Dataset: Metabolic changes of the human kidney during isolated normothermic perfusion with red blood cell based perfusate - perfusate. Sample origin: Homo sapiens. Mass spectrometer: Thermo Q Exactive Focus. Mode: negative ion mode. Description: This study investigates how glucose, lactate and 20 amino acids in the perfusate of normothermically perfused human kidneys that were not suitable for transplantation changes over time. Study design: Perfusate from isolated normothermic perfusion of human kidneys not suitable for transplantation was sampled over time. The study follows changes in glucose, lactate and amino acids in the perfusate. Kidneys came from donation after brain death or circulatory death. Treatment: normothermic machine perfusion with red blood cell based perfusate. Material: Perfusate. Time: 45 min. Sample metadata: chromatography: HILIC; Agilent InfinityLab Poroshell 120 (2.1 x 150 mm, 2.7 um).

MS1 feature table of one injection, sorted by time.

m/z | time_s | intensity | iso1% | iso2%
354.924 | 762 | 4.7e4 | - | -
436.927 | 762 | 4.7e4 | - | -
386.911 | 762 | 4.1e4 | - | -
177.040 | 762 | 3.8e4 | - | -
248.986 | 762 | 2.4e5 | - | -
188.939 | 762 | 2.1e5 | - | -
406.887 | 762 | 1.9e5 | - | -
164.978 | 762 | 1.6e5 | - | -
287.396 | 762 | 6.4e4 | - | -
418.892 | 762 | 4.9e4 | - | -
710.936 | 762 | 3.9e4 | - | -
228.004 | 763 | 6.0e4 | - | -
442.991 | 763 | 6.0e4 | - | -
337.235 | 763 | 5.6e4 | - | -
175.005 | 763 | 5.3e4 | - | -
304.938 | 763 | 3.3e4 | - | -
168.980 | 763 | 6.6e4 | - | -
142.065 | 763 | 4.2e4 | - | -
123.025 | 763 | 9.6e4 | - | -
143.071 | 763 | 6.5e4 | - | -
135.045 | 763 | 5.2e4 | - | -
474.046 | 763 | 4.2e4 | - | -
197.011 | 764 | 9.2e4 | - | -
428.932 | 764 | 3.6e4 | - | -
140.982 | 764 | 1.1e5 | - | -
298.905 | 764 | 5.6e4 | - | -
344.319 | 764 | 5.1e4 | - | -
265.147 | 764 | 3.2e4 | - | -
408.866 | 764 | 5.2e4 | - | -
315.254 | 764 | 5.0e4 | - | -
139.804 | 764 | 4.9e4 | - | -
485.026 | 765 | 6.7e4 | - | -
444.926 | 765 | 4.6e4 | - | -
182.988 | 765 | 1.7e5 | - | -
272.922 | 765 | 5.6e4 | - | -
287.397 | 765 | 4.8e4 | - | -
294.904 | 765 | 4.3e4 | - | -
256.905 | 765 | 3.7e4 | - | -
364.902 | 765 | 3.4e4 | - | -
228.931 | 765 | 1.9e5 | - | -
512.853 | 765 | 1.2e5 | - | -
138.999 | 765 | 4.7e4 | - | -
223.109 | 765 | 4.3e4 | - | -
139.804 | 766 | 4.3e4 | - | -
78.959 | 766 | 2.7e5 | - | -
141.059 | 766 | 1.9e5 | - | -
175.005 | 766 | 5.0e4 | - | -
499.872 | 766 | 4.9e4 | - | -
414.086 | 766 | 3.7e4 | - | -
349.099 | 766 | 6.4e4 | - | -
179.056 | 766 | 3.9e4 | - | -
113.024 | 766 | 3.7e4 | - | -
314.908 | 767 | 2.0e5 | - | -
392.042 | 767 | 5.9e4 | - | -
281.248 | 767 | 5.2e4 | - | -
703.949 | 767 | 4.2e4 | - | -
174.908 | 767 | 3.8e4 | - | -
189.139 | 767 | 3.3e4 | - | -
280.920 | 767 | 2.4e5 | - | -
119.070 | 767 | 5.3e4 | - | -
140.138 | 767 | 3.6e4 | - | -
286.915 | 767 | 4.2e4 | - | -
82.003 | 768 | 1.1e5 | - | -
198.965 | 768 | 1.4e5 | - | -
164.011 | 768 | 7.6e4 | - | -
134.865 | 768 | 5.4e4 | - | -
460.830 | 768 | 4.1e4 | - | -
157.994 | 768 | 8.9e4 | - | -
254.897 | 768 | 4.3e4 | - | -
293.926 | 769 | 3.8e4 | - | -
147.946 | 769 | 4.0e4 | - | -
190.955 | 769 | 3.4e4 | - | -
201.122 | 769 | 3.3e4 | - | -
79.957 | 769 | 3.2e4 | - | -
274.916 | 770 | 1.8e5 | - | -
138.999 | 770 | 4.8e4 | - | -
142.974 | 770 | 3.7e4 | - | -
82.003 | 770 | 8.9e4 | - | -
478.841 | 770 | 4.1e4 | - | -
169.011 | 770 | 4.2e4 | - | -
151.061 | 770 | 4.1e4 | - | -
287.397 | 771 | 6.7e4 | - | -
201.412 | 771 | 6.6e4 | - | -
274.886 | 771 | 5.0e4 | - | -
174.894 | 771 | 2.7e5 | - | -
315.253 | 771 | 4.5e4 | - | -
348.000 | 771 | 3.7e4 | - | -
111.947 | 771 | 3.4e4 | - | -
132.868 | 771 | 9.1e4 | - | -
145.051 | 771 | 4.5e4 | - | -
178.979 | 771 | 3.9e4 | - | -
293.175 | 771 | 3.7e4 | - | -
187.097 | 772 | 4.3e4 | - | -
253.217 | 772 | 3.2e4 | - | -
179.056 | 772 | 3.8e4 | - | -
605.955 | 772 | 3.7e4 | - | -
76.979 | 772 | 5.1e4 | - | -
256.905 | 772 | 4.6e4 | - | -
681.967 | 772 | 4.2e4 | - | -
162.978 | 772 | 3.8e4 | - | -
141.052 | 773 | 6.7e4 | - | -
147.049 | 773 | 4.6e4 | - | -
119.061 | 773 | 3.2e4 | - | -
80.012 | 773 | 1.8e5 | - | -
134.973 | 773 | 1.3e5 | - | -
125.900 | 773 | 4.8e4 | - | -
166.957 | 773 | 4.0e4 | - | -
370.060 | 774 | 1.7e5 | - | -
308.060 | 774 | 1.5e5 | - | -
79.957 | 774 | 3.5e4 | - | -
140.972 | 774 | 2.9e5 | - | -
186.077 | 774 | 8.4e4 | - | -
306.875 | 774 | 3.7e4 | - | -
293.926 | 774 | 3.3e4 | - | -
217.003 | 774 | 5.6e4 | - | -
178.963 | 774 | 4.3e4 | - | -
132.030 | 774 | 4.2e4 | - | -
146.025 | 774 | 3.3e4 | - | -
158.046 | 775 | 6.6e4 | - | -
189.040 | 775 | 3.9e4 | - | -
249.986 | 775 | 3.4e4 | - | -
117.019 | 775 | 1.0e5 | - | -
94.990 | 775 | 8.9e4 | - | -
185.154 | 775 | 3.8e4 | - | -
247.990 | 775 | 2.1e5 | - | -
177.040 | 775 | 1.5e5 | - | -
229.119 | 775 | 9.3e4 | - | -
133.014 | 776 | 2.1e5 | - | -
239.016 | 776 | 1.6e5 | - | -
157.050 | 776 | 1.3e5 | - | -
162.041 | 776 | 9.3e4 | - | -
103.003 | 776 | 8.9e4 | - | -
123.021 | 776 | 8.2e4 | - | -
235.953 | 776 | 7.4e4 | - | -
254.371 | 776 | 4.7e4 | - | -
144.030 | 776 | 3.4e4 | - | -
135.030 | 776 | 3.4e4 | - | -
161.045 | 776 | 2.5e5 | - | -
189.077 | 776 | 8.3e4 | - | -
191.055 | 776 | 8.1e4 | - | -
305.875 | 776 | 7.0e4 | - | -
176.064 | 776 | 6.6e4 | - | -
149.108 | 776 | 3.5e4 | - | -
174.040 | 776 | 3.4e4 | - | -
119.061 | 776 | 3.3e4 | - | -
289.103 | 776 | 2.8e5 | 13 | -
163.024 | 776 | 1.1e5 | - | -
205.071 | 776 | 5.1e4 | - | -
172.088 | 776 | 4.6e4 | - | -
427.857 | 776 | 3.7e4 | - | -
166.022 | 777 | 2.2e5 | - | -
140.970 | 777 | 2.0e5 | - | -
174.907 | 777 | 6.0e4 | - | -
140.981 | 777 | 4.7e4 | - | -
161.108 | 777 | 4.1e4 | - | -
145.050 | 777 | 3.2e4 | - | -
115.003 | 777 | 4.5e4 | - | -
188.059 | 777 | 3.7e4 | - | -
123.021 | 778 | 8.3e4 | - | -
190.035 | 778 | 7.7e4 | - | -
149.009 | 778 | 7.4e4 | - | -
254.961 | 778 | 4.2e4 | - | -
289.075 | 778 | 2.0e5 | 15 | -
205.035 | 778 | 1.5e5 | - | -
192.911 | 778 | 5.0e4 | - | -
270.062 | 778 | 4.6e4 | - | -
175.024 | 778 | 4.3e4 | - | -
76.979 | 778 | 4.1e4 | - | -
272.883 | 778 | 3.4e4 | - | -
115.007 | 778 | 2.6e5 | - | -
174.899 | 778 | 8.4e4 | - | -
140.987 | 778 | 6.3e4 | - | -
98.967 | 778 | 6.1e4 | - | -
659.986 | 778 | 6.1e4 | - | -
202.035 | 778 | 4.6e4 | - | -
123.021 | 779 | 8.9e4 | - | -
353.010 | 779 | 4.9e4 | - | -
158.969 | 779 | 4.8e4 | - | -
193.023 | 779 | 7.8e4 | - | -
85.029 | 779 | 6.2e4 | - | -
316.044 | 779 | 4.5e4 | - | -
150.002 | 779 | 3.2e4 | - | -
174.895 | 779 | 2.8e5 | - | -
111.008 | 779 | 8.9e4 | - | -
138.935 | 779 | 3.2e4 | - | -
343.994 | 780 | 5.4e4 | - | -
119.001 | 780 | 4.8e4 | - | -
156.894 | 780 | 4.1e4 | - | -
141.062 | 780 | 1.8e5 | - | -
209.030 | 780 | 5.8e4 | - | -
311.168 | 780 | 3.4e4 | - | -
115.040 | 780 | 1.4e5 | - | -
180.900 | 780 | 1.1e5 | - | -
161.108 | 780 | 3.7e4 | - | -
224.095 | 781 | 7.0e4 | - | -
174.893 | 781 | 2.5e5 | - | -
140.971 | 781 | 1.5e5 | - | -
113.024 | 782 | 3.5e4 | - | -
174.894 | 782 | 2.8e5 | - | -
214.910 | 782 | 4.3e4 | - | -
80.974 | 782 | 2.6e5 | - | -
115.007 | 782 | 2.5e5 | - | -
175.005 | 782 | 5.7e4 | - | -
177.982 | 783 | 3.3e4 | - | -
175.018 | 783 | 2.9e5 | - | -
141.061 | 783 | 1.4e5 | - | -
207.014 | 783 | 4.4e4 | - | -
197.012 | 784 | 3.5e4 | - | -
128.951 | 784 | 3.5e4 | - | -
221.066 | 784 | 3.3e4 | - | -
548.866 | 784 | 2.1e5 | - | -
329.030 | 784 | 6.1e4 | - | -
140.986 | 784 | 5.9e4 | - | -
125.900 | 784 | 4.2e4 | - | -
175.020 | 784 | 2.8e5 | - | -
141.062 | 784 | 1.4e5 | - | -
140.973 | 784 | 1.3e5 | - | -
115.007 | 785 | 2.5e5 | 6 | -
175.017 | 785 | 2.8e5 | - | -
141.061 | 785 | 1.2e5 | - | -
123.021 | 785 | 1.1e5 | - | -
125.900 | 785 | 3.3e4 | - | -
210.088 | 785 | 3.3e4 | - | -
174.893 | 786 | 2.5e5 | - | -
76.979 | 787 | 4.3e4 | - | -
172.901 | 787 | 8.5e4 | - | -
388.876 | 787 | 7.9e4 | - | -
131.071 | 787 | 4.7e4 | - | -
463.044 | 787 | 1.5e5 | - | -
370.077 | 789 | 3.6e4 | - | -
174.897 | 789 | 1.7e5 | - | -
174.908 | 789 | 5.9e4 | - | -
165.951 | 789 | 4.9e4 | - | -
156.895 | 790 | 4.0e4 | - | -
174.894 | 790 | 2.9e5 | - | -
464.036 | 790 | 1.7e5 | - | -
467.047 | 791 | 9.5e4 | - | -
125.900 | 791 | 4.5e4 | - | -
76.979 | 791 | 4.2e4 | - | -
88.988 | 792 | 2.4e5 | - | -
154.965 | 792 | 3.5e4 | - | -
533.067 | 792 | 4.0e4 | - | -
78.958 | 793 | 3.0e5 | - | -
406.840 | 793 | 4.5e4 | - | -
175.024 | 793 | 3.3e4 | - | -
119.070 | 794 | 4.0e4 | - | -
194.409 | 794 | 6.1e4 | - | -
98.972 | 795 | 4.1e4 | - | -
175.005 | 795 | 7.0e4 | - | -
174.899 | 795 | 6.7e4 | - | -
96.977 | 796 | 6.3e4 | - | -
76.979 | 796 | 3.4e4 | - | -
174.906 | 796 | 5.7e4 | - | -
125.900 | 796 | 4.6e4 | - | -
159.077 | 796 | 3.2e4 | - | -
351.923 | 796 | 2.1e5 | - | -
175.018 | 797 | 2.7e5 | - | -
119.069 | 797 | 5.2e4 | - | -
174.895 | 798 | 2.7e5 | - | -
638.005 | 798 | 7.8e4 | - | -
119.000 | 798 | 4.4e4 | - | -
175.020 | 798 | 2.1e5 | - | -
138.019 | 799 | 5.4e4 | - | -
445.033 | 799 | 3.9e4 | - | -
174.899 | 799 | 7.5e4 | - | -
174.893 | 800 | 2.7e5 | - | -
78.959 | 800 | 2.6e5 | - | -
125.900 | 800 | 5.2e4 | - | -
76.979 | 800 | 3.9e4 | - | -
746.808 | 800 | 3.3e4 | - | -
123.021 | 800 | 9.5e4 | - | -
200.953 | 801 | 1.1e5 | - | -
175.019 | 802 | 2.5e5 | - | -
141.061 | 802 | 5.2e4 | - | -
125.900 | 802 | 4.8e4 | - | -
181.071 | 803 | 3.5e4 | - | -
174.895 | 803 | 2.5e5 | - | -
140.972 | 803 | 4.9e4 | - | -
175.017 | 804 | 2.4e5 | - | -
156.893 | 805 | 3.9e4 | - | -
140.972 | 805 | 4.9e4 | - | -
174.895 | 806 | 2.6e5 | - | -
129.019 | 807 | 2.7e5 | - | -
85.029 | 807 | 5.5e4 | - | -
175.005 | 807 | 4.9e4 | - | -
156.894 | 807 | 3.5e4 | - | -
115.007 | 807 | 2.7e5 | - | -
123.021 | 807 | 9.5e4 | - | -
111.020 | 807 | 4.3e4 | - | -
76.979 | 808 | 3.6e4 | - | -
174.892 | 808 | 2.2e5 | - | -
318.360 | 808 | 3.2e4 | - | -
444.031 | 809 | 2.6e5 | - | -
78.958 | 811 | 2.8e5 | - | -
141.062 | 812 | 4.5e4 | - | -
125.900 | 813 | 4.7e4 | - | -
119.070 | 814 | 4.7e4 | - | -
174.893 | 815 | 2.2e5 | - | -
174.899 | 815 | 6.3e4 | - | -
118.999 | 815 | 4.2e4 | - | -
352.924 | 817 | 2.0e5 | - | -
332.909 | 817 | 1.0e5 | - | -
526.884 | 817 | 2.9e5 | - | -
115.007 | 817 | 2.4e5 | - | -
76.979 | 817 | 3.6e4 | - | -
76.970 | 818 | 6.3e4 | - | -
125.900 | 818 | 4.2e4 | - | -
78.958 | 819 | 2.7e5 | - | -
123.021 | 819 | 9.5e4 | - | -
136.991 | 819 | 5.8e4 | - | -
96.977 | 820 | 6.3e4 | - | -
78.958 | 820 | 2.6e5 | - | -
175.017 | 820 | 2.6e5 | - | -
119.069 | 821 | 5.1e4 | - | -
78.958 | 822 | 2.5e5 | - | -
125.900 | 822 | 3.9e4 | - | -
272.924 | 823 | 1.2e5 | - | -
88.988 | 823 | 2.2e5 | - | -
256.871 | 823 | 6.4e4 | - | -
172.088 | 823 | 3.2e4 | - | -
78.958 | 824 | 2.4e5 | - | -
115.007 | 824 | 2.4e5 | 6 | -
105.019 | 824 | 1.2e5 | - | -
140.986 | 824 | 6.8e4 | - | -
76.970 | 826 | 5.0e4 | - | -
84.009 | 826 | 5.6e4 | - | -
76.970 | 828 | 4.9e4 | - | -
92.034 | 829 | 1.9e5 | - | -
96.977 | 829 | 6.3e4 | - | -
76.970 | 830 | 5.4e4 | - | -
141.062 | 830 | 3.5e4 | - | -
174.897 | 832 | 1.2e5 | - | -
174.906 | 833 | 5.6e4 | - | -
174.908 | 833 | 5.4e4 | - | -
88.988 | 834 | 2.0e5 | - | -
175.005 | 835 | 4.9e4 | - | -
78.959 | 835 | 2.1e5 | - | -
272.887 | 836 | 1.4e5 | - | -
96.977 | 836 | 6.6e4 | - | -
115.007 | 836 | 2.5e5 | - | -
188.058 | 836 | 3.2e4 | - | -
123.021 | 837 | 9.4e4 | - | -
78.958 | 837 | 2.6e5 | - | -
193.911 | 838 | 5.3e4 | - | -
140.972 | 841 | 3.6e4 | - | -
111.008 | 842 | 6.0e4 | - | -
78.958 | 842 | 2.7e5 | - | -
105.019 | 842 | 1.3e5 | - | -
174.893 | 842 | 2.1e5 | - | -
175.022 | 842 | 4.7e4 | - | -
175.005 | 842 | 4.5e4 | - | -
185.154 | 842 | 3.3e4 | - | -
156.895 | 843 | 3.3e4 | - | -
78.958 | 843 | 2.5e5 | - | -
76.970 | 843 | 5.7e4 | - | -
125.900 | 843 | 4.5e4 | - | -
141.061 | 844 | 3.2e4 | - | -
111.000 | 845 | 4.1e4 | - | -
76.970 | 846 | 5.1e4 | - | -
78.958 | 846 | 2.2e5 | - | -
174.893 | 846 | 1.8e5 | - | -
125.900 | 847 | 4.1e4 | - | -
175.006 | 848 | 4.2e4 | - | -
125.900 | 848 | 4.4e4 | - | -
76.979 | 849 | 3.7e4 | - | -
115.007 | 849 | 2.4e5 | - | -
140.986 | 849 | 6.1e4 | - | -
201.412 | 849 | 3.2e4 | - | -
76.970 | 850 | 6.4e4 | - | -
196.914 | 850 | 5.1e4 | - | -
78.958 | 851 | 2.6e5 | - | -
174.892 | 851 | 2.0e5 | - | -
88.988 | 851 | 1.8e5 | - | -
175.016 | 853 | 1.2e5 | - | -
125.900 | 853 | 4.9e4 | - | -
76.970 | 854 | 5.6e4 | - | -
96.977 | 854 | 6.2e4 | - | -
174.896 | 855 | 2.0e5 | - | -
156.893 | 855 | 3.7e4 | - | -
96.977 | 855 | 7.1e4 | - | -
125.900 | 855 | 4.4e4 | - | -
78.958 | 857 | 2.2e5 | - | -
175.018 | 857 | 2.2e5 | - | -
119.069 | 857 | 5.5e4 | - | -
175.006 | 857 | 4.7e4 | - | -
88.988 | 858 | 1.9e5 | - | -
78.958 | 859 | 2.4e5 | - | -
174.895 | 859 | 2.2e5 | - | -
119.000 | 860 | 4.7e4 | - | -
145.098 | 860 | 1.5e5 | - | -
78.958 | 860 | 1.3e5 | - | -
96.977 | 862 | 7.5e4 | - | -
119.070 | 862 | 5.2e4 | - | -
118.999 | 862 | 4.6e4 | - | -
174.892 | 863 | 1.8e5 | - | -
175.016 | 863 | 1.7e5 | - | -
76.970 | 865 | 5.1e4 | - | -
174.893 | 866 | 1.9e5 | - | -
118.999 | 866 | 4.7e4 | - | -
92.034 | 866 | 2.1e5 | - | -
